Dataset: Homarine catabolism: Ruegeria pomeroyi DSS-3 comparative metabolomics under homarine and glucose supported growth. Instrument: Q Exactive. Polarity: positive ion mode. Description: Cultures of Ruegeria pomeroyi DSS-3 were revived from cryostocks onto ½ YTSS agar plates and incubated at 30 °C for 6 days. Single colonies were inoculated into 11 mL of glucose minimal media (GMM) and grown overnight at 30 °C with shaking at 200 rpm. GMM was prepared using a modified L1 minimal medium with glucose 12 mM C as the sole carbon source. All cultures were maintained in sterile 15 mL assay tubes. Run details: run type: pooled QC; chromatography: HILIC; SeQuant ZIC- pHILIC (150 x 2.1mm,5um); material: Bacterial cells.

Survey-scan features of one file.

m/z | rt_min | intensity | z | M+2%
315.301 | 6.79 | 5.2e4 | - | -
80.948 | 6.79 | 2.1e4 | - | -
159.028 | 6.82 | 1.6e5 | - | -
175.002 | 6.82 | 2.2e4 | - | -
126.091 | 6.82 | 1.9e4 | - | -
62.061 | 6.84 | 2.1e5 | - | -
157.170 | 6.84 | 5.2e4 | - | -
147.080 | 6.84 | 4.1e4 | - | -
154.086 | 6.84 | 3.8e4 | - | -
216.066 | 6.84 | 3.5e4 | - | -
172.097 | 6.84 | 3.3e4 | - | -
272.258 | 6.84 | 1.8e4 | - | -
303.166 | 6.84 | 1.8e4 | - | -
200.237 | 6.84 | 1.7e4 | - | -
95.024 | 6.89 | 1.3e5 | 1 | -
257.150 | 6.89 | 2.1e4 | - | -
157.097 | 6.92 | 2.2e5 | - | -
111.067 | 6.92 | 2.0e5 | - | -
268.104 | 6.92 | 1.9e5 | - | -
127.062 | 6.92 | 1.8e5 | - | -
123.055 | 6.92 | 1.7e5 | - | -
88.051 | 6.92 | 1.6e5 | - | -
84.064 | 6.92 | 1.6e5 | - | -
100.040 | 6.92 | 1.5e5 | - | -
176.139 | 6.92 | 1.5e5 | - | -
121.076 | 6.92 | 1.4e5 | - | -
225.207 | 6.92 | 1.4e5 | - | -
107.061 | 6.92 | 1.4e5 | - | -
74.061 | 6.92 | 1.4e5 | - | -
262.142 | 6.92 | 1.4e5 | - | -
113.108 | 6.92 | 1.3e5 | - | -
132.077 | 6.92 | 1.3e5 | - | -
114.055 | 6.92 | 1.2e5 | - | -
202.180 | 6.92 | 1.2e5 | - | -
170.129 | 6.92 | 1.2e5 | - | -
244.119 | 6.92 | 1.1e5 | - | -
159.076 | 6.92 | 1.1e5 | - | -
91.051 | 6.92 | 1.1e5 | - | -
217.108 | 6.92 | 1.0e5 | - | -
138.091 | 6.92 | 1.0e5 | - | -
270.147 | 6.92 | 9.6e4 | - | -
279.158 | 6.92 | 8.4e4 | - | -
168.124 | 6.92 | 8.4e4 | - | -
76.076 | 6.92 | 8.3e4 | - | -
105.067 | 6.92 | 8.2e4 | - | -
96.045 | 6.92 | 7.9e4 | - | -
153.066 | 6.92 | 7.2e4 | - | -
240.109 | 6.92 | 6.9e4 | - | -
72.045 | 6.92 | 6.9e4 | - | -
119.082 | 6.92 | 6.9e4 | - | -
171.076 | 6.92 | 6.7e4 | - | -
123.041 | 6.92 | 6.6e4 | - | -
133.076 | 6.92 | 6.3e4 | - | -
133.062 | 6.92 | 6.3e4 | - | -
93.045 | 6.92 | 5.8e4 | - | -
360.323 | 6.97 | 2.0e4 | - | -
234.149 | 6.98 | 2.5e4 | - | -
148.097 | 7.00 | 1.4e5 | - | -
130.050 | 7.01 | 6.8e4 | - | -
145.050 | 7.01 | 2.7e4 | - | -
120.066 | 7.03 | 2.3e4 | - | -
278.202 | 7.03 | 1.6e4 | - | -
245.078 | 7.04 | 1.7e4 | - | -
116.071 | 7.08 | 5.9e4 | - | -
102.055 | 7.08 | 3.8e4 | - | -
120.078 | 7.08 | 3.6e4 | - | -
286.249 | 7.08 | 1.7e4 | - | -
250.178 | 7.11 | 2.9e4 | - | -
199.180 | 7.11 | 1.9e4 | - | -
343.154 | 7.11 | 1.7e4 | - | -
140.959 | 7.12 | 1.8e4 | - | -
401.887 | 7.12 | 1.7e4 | - | -
166.083 | 7.14 | 4.5e4 | - | -
292.035 | 7.14 | 2.3e4 | - | -
148.039 | 7.14 | 1.8e4 | - | -
184.058 | 7.15 | 2.3e4 | - | -
120.091 | 7.15 | 1.7e4 | - | -
153.074 | 7.17 | 3.4e4 | - | -
317.192 | 7.17 | 2.3e4 | - | -
304.285 | 7.17 | 1.9e4 | - | -
139.092 | 7.19 | 3.5e4 | - | -
139.050 | 7.19 | 2.9e4 | - | -
147.984 | 7.19 | 2.0e4 | - | -
399.891 | 7.19 | 2.0e4 | - | -
152.107 | 7.19 | 1.9e4 | - | -
189.123 | 7.19 | 1.7e4 | - | -
152.101 | 7.20 | 1.3e5 | - | -
179.089 | 7.20 | 2.4e4 | - | -
170.100 | 7.20 | 2.2e4 | - | -
371.327 | 7.20 | 1.9e4 | - | -
103.956 | 7.20 | 1.9e4 | - | -
151.094 | 7.22 | 5.9e4 | - | -
160.097 | 7.22 | 2.2e4 | - | -
120.078 | 7.23 | 4.9e4 | - | -
180.096 | 7.23 | 2.4e4 | - | -
85.337 | 7.23 | 2.1e4 | - | -
126.159 | 7.25 | 7.0e4 | - | -
119.072 | 7.25 | 7.0e4 | - | -
152.071 | 7.25 | 6.4e4 | - | -
278.903 | 7.25 | 5.5e4 | - | -
164.007 | 7.25 | 1.9e4 | - | -
155.054 | 7.25 | 1.9e4 | - | -
105.043 | 7.26 | 5.3e4 | - | -
202.211 | 7.26 | 3.3e4 | - | -
66.035 | 7.26 | 3.3e4 | - | -
144.927 | 7.26 | 3.3e4 | - | -
367.094 | 7.26 | 2.2e4 | - | -
199.180 | 7.26 | 1.7e4 | - | -
128.954 | 7.28 | 8.6e4 | - | -
162.009 | 7.28 | 4.5e4 | - | -
352.259 | 7.28 | 2.7e4 | - | -
60.067 | 7.28 | 2.2e4 | - | -
65.027 | 7.28 | 1.9e4 | - | -
137.107 | 7.28 | 1.7e4 | - | -
85.118 | 7.29 | 4.5e4 | - | -
198.129 | 7.29 | 4.2e4 | - | -
537.166 | 7.29 | 2.4e4 | - | -
115.123 | 7.29 | 2.0e4 | - | -
107.072 | 7.31 | 4.8e4 | - | -
85.337 | 7.31 | 2.4e4 | - | -
86.130 | 7.32 | 1.5e5 | - | -
143.185 | 7.32 | 4.2e4 | - | -
384.064 | 7.32 | 3.0e4 | - | -
84.929 | 7.32 | 3.0e4 | - | -
142.086 | 7.32 | 2.4e4 | - | -
168.251 | 7.32 | 2.3e4 | - | -
356.102 | 7.34 | 2.5e4 | - | -
174.014 | 7.34 | 2.1e4 | - | -
202.217 | 7.34 | 2.0e4 | - | -
175.101 | 7.35 | 1.4e5 | - | -
87.094 | 7.35 | 1.3e5 | - | -
396.395 | 7.35 | 4.0e4 | - | -
222.112 | 7.35 | 2.7e4 | - | -
265.136 | 7.37 | 4.7e4 | - | -
138.055 | 7.37 | 2.6e4 | - | -
332.185 | 7.37 | 2.5e4 | - | -
216.067 | 7.37 | 2.4e4 | - | -
232.092 | 7.39 | 7.8e4 | - | -
99.038 | 7.39 | 6.9e4 | - | -
136.022 | 7.39 | 3.2e4 | - | -
158.081 | 7.39 | 2.9e4 | - | -
478.865 | 7.39 | 2.8e4 | - | -
120.081 | 7.39 | 2.5e4 | - | -
123.945 | 7.39 | 2.3e4 | - | -
116.720 | 7.39 | 1.9e4 | - | -
180.057 | 7.40 | 6.1e4 | - | -
133.032 | 7.40 | 3.7e4 | - | -
98.061 | 7.40 | 2.5e4 | - | -
115.051 | 7.40 | 1.9e4 | - | -
99.025 | 7.42 | 9.0e4 | - | -
197.041 | 7.42 | 8.5e4 | - | -
316.100 | 7.42 | 7.8e4 | - | -
276.108 | 7.42 | 4.9e4 | - | -
329.280 | 7.42 | 4.6e4 | - | -
454.383 | 7.42 | 3.3e4 | - | -
226.777 | 7.42 | 3.1e4 | - | -
150.058 | 7.43 | 1.5e5 | - | -
172.977 | 7.43 | 1.1e5 | - | -
90.046 | 7.43 | 6.6e4 | - | -
155.004 | 7.43 | 5.7e4 | - | -
294.118 | 7.43 | 5.0e4 | - | -
154.123 | 7.43 | 2.0e4 | - | -
106.087 | 7.45 | 1.8e5 | - | -
228.092 | 7.45 | 9.3e4 | - | -
154.077 | 7.45 | 3.6e4 | - | -
128.071 | 7.45 | 2.5e4 | - | -
231.054 | 7.46 | 6.8e4 | - | -
280.098 | 7.46 | 4.5e4 | - | -
64.030 | 7.46 | 4.2e4 | - | -
229.199 | 7.46 | 3.3e4 | - | -
123.081 | 7.46 | 2.8e4 | - | -
155.073 | 7.48 | 2.0e5 | - | -
158.075 | 7.48 | 7.5e4 | - | -
102.055 | 7.48 | 6.1e4 | - | -
125.082 | 7.48 | 4.3e4 | - | -
95.019 | 7.48 | 3.0e4 | - | -
202.013 | 7.48 | 2.6e4 | - | -
220.112 | 7.48 | 2.3e4 | - | -
227.065 | 7.49 | 6.2e4 | - | -
445.165 | 7.49 | 4.4e4 | - | -
69.071 | 7.49 | 2.3e4 | - | -
193.159 | 7.49 | 2.0e4 | - | -
139.050 | 7.51 | 5.3e4 | - | -
86.097 | 7.53 | 1.9e5 | - | -
126.104 | 7.53 | 3.9e4 | - | -
115.095 | 7.53 | 2.7e4 | - | -
396.395 | 7.54 | 3.1e4 | - | -
151.131 | 7.54 | 2.9e4 | - | -
226.107 | 7.54 | 2.7e4 | - | -
123.100 | 7.56 | 2.0e5 | - | -
85.077 | 7.56 | 1.5e5 | - | -
84.056 | 7.56 | 1.0e5 | - | -
117.066 | 7.56 | 5.2e4 | - | -
156.102 | 7.56 | 4.6e4 | - | -
195.088 | 7.56 | 4.2e4 | - | -
100.051 | 7.56 | 4.0e4 | - | -
172.097 | 7.56 | 3.3e4 | - | -
106.066 | 7.56 | 2.0e4 | - | -
122.071 | 7.57 | 2.1e5 | - | -
137.082 | 7.57 | 1.9e5 | - | -
140.082 | 7.57 | 1.7e5 | - | -
142.080 | 7.57 | 1.6e5 | - | -
111.092 | 7.57 | 8.8e4 | - | -
126.066 | 7.57 | 8.4e4 | - | -
138.066 | 7.57 | 7.3e4 | - | -
108.056 | 7.57 | 4.9e4 | - | -
69.045 | 7.57 | 4.4e4 | - | -
60.067 | 7.57 | 2.5e4 | - | -
95.024 | 7.59 | 1.6e5 | - | -
91.030 | 7.59 | 9.1e4 | - | -
152.047 | 7.59 | 7.2e4 | - | -
279.159 | 7.59 | 3.6e4 | - | -
163.075 | 7.59 | 3.5e4 | - | -
172.116 | 7.60 | 2.0e5 | - | -
64.017 | 7.60 | 1.9e5 | - | -
180.380 | 7.60 | 5.5e4 | - | -
181.646 | 7.60 | 5.5e4 | - | -
115.948 | 7.60 | 4.7e4 | - | -
150.964 | 7.60 | 4.4e4 | - | -
188.032 | 7.60 | 4.4e4 | - | -
154.044 | 7.60 | 4.0e4 | - | -
136.994 | 7.60 | 3.7e4 | - | -
177.063 | 7.60 | 3.4e4 | - | -
478.865 | 7.60 | 3.2e4 | - | -
235.080 | 7.62 | 6.6e4 | - | -
62.982 | 7.62 | 5.0e4 | - | -
150.027 | 7.62 | 4.3e4 | - | -
85.052 | 7.62 | 3.6e4 | - | -
174.125 | 7.62 | 3.1e4 | - | -
60.058 | 7.63 | 1.3e5 | - | -
119.992 | 7.63 | 1.2e5 | - | -
400.887 | 7.63 | 6.8e4 | - | -
236.073 | 7.63 | 5.8e4 | - | -
104.968 | 7.63 | 5.2e4 | - | -
106.948 | 7.63 | 4.0e4 | - | -
182.048 | 7.63 | 3.9e4 | - | -
339.264 | 7.63 | 3.8e4 | - | -
356.880 | 7.63 | 3.6e4 | - | -
226.773 | 7.63 | 3.4e4 | - | -
275.103 | 7.63 | 2.5e4 | - | -
162.128 | 7.63 | 2.0e4 | - | -
165.988 | 7.65 | 8.9e4 | - | -
100.937 | 7.65 | 6.1e4 | - | -
119.126 | 7.66 | 9.4e4 | - | -
218.937 | 7.66 | 3.9e4 | - | -
96.081 | 7.66 | 3.7e4 | - | -
216.067 | 7.66 | 3.4e4 | - | -
277.095 | 7.66 | 3.1e4 | - | -
400.244 | 7.66 | 2.6e4 | - | -
250.051 | 7.68 | 1.3e5 | - | -
97.084 | 7.68 | 6.5e4 | - | -
193.095 | 7.68 | 6.1e4 | - | -
95.086 | 7.68 | 3.7e4 | - | -
243.207 | 7.68 | 3.5e4 | - | -
244.263 | 7.68 | 3.3e4 | - | -
116.107 | 7.68 | 2.6e4 | - | -
113.108 | 7.70 | 1.1e5 | - | -
62.073 | 7.70 | 6.8e4 | - | -
157.170 | 7.70 | 3.7e4 | - | -
384.358 | 7.70 | 3.6e4 | - | -
266.100 | 7.70 | 3.0e4 | - | -
106.075 | 7.70 | 3.0e4 | - | -
145.986 | 7.73 | 4.4e4 | - | -
250.178 | 7.73 | 3.6e4 | - | -
96.045 | 7.74 | 3.5e4 | - | -
153.074 | 7.74 | 3.1e4 | - | -
146.081 | 7.74 | 2.7e4 | - | -
115.095 | 7.74 | 2.5e4 | - | -
84.056 | 7.78 | 2.0e5 | - | -
125.082 | 7.78 | 2.0e5 | - | -
176.139 | 7.78 | 1.9e5 | - | -
122.072 | 7.78 | 1.8e5 | - | -
91.051 | 7.78 | 1.5e5 | - | -
125.071 | 7.78 | 1.4e5 | - | -
88.051 | 7.78 | 1.2e5 | - | -
129.066 | 7.78 | 1.1e5 | - | -
138.066 | 7.78 | 1.1e5 | - | -
76.076 | 7.78 | 8.9e4 | - | -
130.061 | 7.78 | 8.7e4 | - | -
105.067 | 7.78 | 7.1e4 | - | -
100.040 | 7.78 | 7.0e4 | - | -
109.076 | 7.78 | 6.8e4 | - | -
115.051 | 7.78 | 5.9e4 | - | -
139.123 | 7.78 | 5.0e4 | - | -
180.045 | 7.78 | 5.0e4 | - | -
90.056 | 7.78 | 4.6e4 | - | -
159.076 | 7.78 | 4.2e4 | - | -
94.046 | 7.78 | 4.1e4 | - | -
162.076 | 7.78 | 3.8e4 | - | -
72.045 | 7.78 | 2.8e4 | - | -
125.107 | 7.79 | 9.6e4 | - | -
62.073 | 7.79 | 8.1e4 | - | -
125.110 | 7.79 | 5.0e4 | - | -
313.176 | 7.79 | 4.3e4 | - | -
189.073 | 7.79 | 2.6e4 | - | -
493.327 | 7.79 | 1.9e4 | - | -
292.073 | 7.79 | 1.9e4 | - | -
126.105 | 7.81 | 1.9e5 | - | -
205.097 | 7.81 | 1.2e5 | - | -
337.983 | 7.81 | 5.1e4 | - | -
142.869 | 7.81 | 4.4e4 | - | -
119.084 | 7.81 | 4.1e4 | - | -
167.922 | 7.81 | 3.4e4 | - | -
155.054 | 7.81 | 2.9e4 | - | -
228.232 | 7.81 | 2.6e4 | - | -
247.165 | 7.81 | 1.9e4 | - | -
191.089 | 7.82 | 1.8e5 | - | -
120.102 | 7.82 | 8.4e4 | - | -
335.985 | 7.82 | 5.3e4 | - | -
138.049 | 7.82 | 3.8e4 | - | -
140.034 | 7.82 | 3.4e4 | - | -
120.066 | 7.82 | 3.4e4 | - | -
234.185 | 7.82 | 3.2e4 | - | -
138.088 | 7.82 | 3.1e4 | - | -
342.202 | 7.82 | 2.5e4 | - | -
257.150 | 7.82 | 2.5e4 | - | -
213.094 | 7.82 | 2.0e4 | - | -
123.081 | 7.84 | 3.6e4 | - | -
198.128 | 7.84 | 2.8e4 | - | -
63.081 | 7.84 | 1.7e4 | - | -
124.460 | 7.85 | 2.8e4 | - | -
191.085 | 7.85 | 2.4e4 | - | -
60.067 | 7.85 | 2.2e4 | - | -
156.138 | 7.85 | 2.0e4 | - | -
167.107 | 7.85 | 1.9e4 | - | -
469.938 | 7.85 | 1.7e4 | - | -
208.116 | 7.87 | 1.8e5 | 1 | -
100.113 | 7.87 | 1.5e5 | - | -
188.071 | 7.87 | 1.3e5 | - | -
127.073 | 7.87 | 8.2e4 | - | -
162.111 | 7.87 | 2.6e4 | - | -
372.151 | 7.87 | 2.3e4 | - | -
355.368 | 7.87 | 1.7e4 | - | -
144.102 | 7.88 | 1.3e5 | - | -
291.070 | 7.88 | 1.2e5 | - | -
208.133 | 7.88 | 2.4e4 | - | -
126.053 | 7.88 | 2.0e4 | - | -
152.057 | 7.90 | 5.0e4 | - | -
352.259 | 7.90 | 2.0e4 | - | -
121.040 | 7.90 | 2.0e4 | - | -
269.088 | 7.91 | 1.5e5 | - | -
166.050 | 7.91 | 4.1e4 | - | -
307.044 | 7.91 | 4.0e4 | - | -
141.034 | 7.91 | 3.6e4 | - | -
164.136 | 7.91 | 2.1e4 | - | -
278.211 | 7.93 | 1.7e4 | - | -
111.092 | 7.95 | 2.2e5 | - | -
126.066 | 7.95 | 2.1e5 | - | -
151.098 | 7.95 | 2.0e5 | - | -
87.092 | 7.95 | 2.0e5 | - | -
125.082 | 7.95 | 1.6e5 | - | -
117.066 | 7.95 | 1.5e5 | - | -
113.071 | 7.95 | 1.3e5 | - | -
125.071 | 7.95 | 1.3e5 | - | -
109.076 | 7.95 | 1.1e5 | - | -
85.077 | 7.95 | 1.1e5 | - | -
138.066 | 7.95 | 9.9e4 | - | -
114.066 | 7.95 | 9.8e4 | - | -
156.077 | 7.95 | 9.7e4 | - | -
164.093 | 7.95 | 9.7e4 | - | -
127.087 | 7.95 | 9.4e4 | - | -
100.051 | 7.95 | 9.3e4 | - | -
145.097 | 7.95 | 8.2e4 | - | -
108.056 | 7.95 | 8.0e4 | - | -
206.103 | 7.95 | 7.1e4 | - | -
129.102 | 7.95 | 7.1e4 | - | -
176.092 | 7.95 | 6.5e4 | - | -
138.055 | 7.95 | 6.2e4 | - | -
232.119 | 7.95 | 6.1e4 | - | -
195.088 | 7.95 | 5.9e4 | - | -
268.104 | 7.95 | 5.6e4 | - | -
172.109 | 7.95 | 5.0e4 | - | -
127.062 | 7.95 | 4.9e4 | - | -
99.092 | 7.95 | 4.9e4 | - | -
96.056 | 7.95 | 4.6e4 | - | -
204.124 | 7.95 | 4.1e4 | - | -
127.050 | 7.95 | 3.8e4 | - | -
221.116 | 7.95 | 3.5e4 | - | -
151.087 | 7.95 | 3.1e4 | - | -
121.076 | 7.95 | 3.0e4 | - | -
147.076 | 7.95 | 2.6e4 | - | -
170.129 | 7.95 | 2.6e4 | - | -
202.180 | 7.95 | 2.2e4 | - | -
153.066 | 7.95 | 1.8e4 | - | -
134.097 | 7.95 | 1.6e4 | - | -
147.066 | 7.95 | 1.6e4 | - | -
610.699 | 7.98 | 3.1e4 | - | -
69.045 | 7.98 | 2.9e4 | - | -
607.742 | 7.98 | 2.8e4 | - | -
508.791 | 7.99 | 2.7e4 | - | -
504.795 | 7.99 | 2.0e4 | - | -
199.038 | 8.01 | 9.9e4 | - | -
197.040 | 8.01 | 9.2e4 | - | -
603.746 | 8.01 | 3.2e4 | - | -
612.697 | 8.01 | 2.0e4 | - | -
605.744 | 8.03 | 4.4e4 | - | -
312.888 | 8.03 | 3.2e4 | - | -
509.751 | 8.03 | 1.7e4 | - | -
114.987 | 8.04 | 4.3e4 | - | -
310.890 | 8.04 | 3.4e4 | - | -
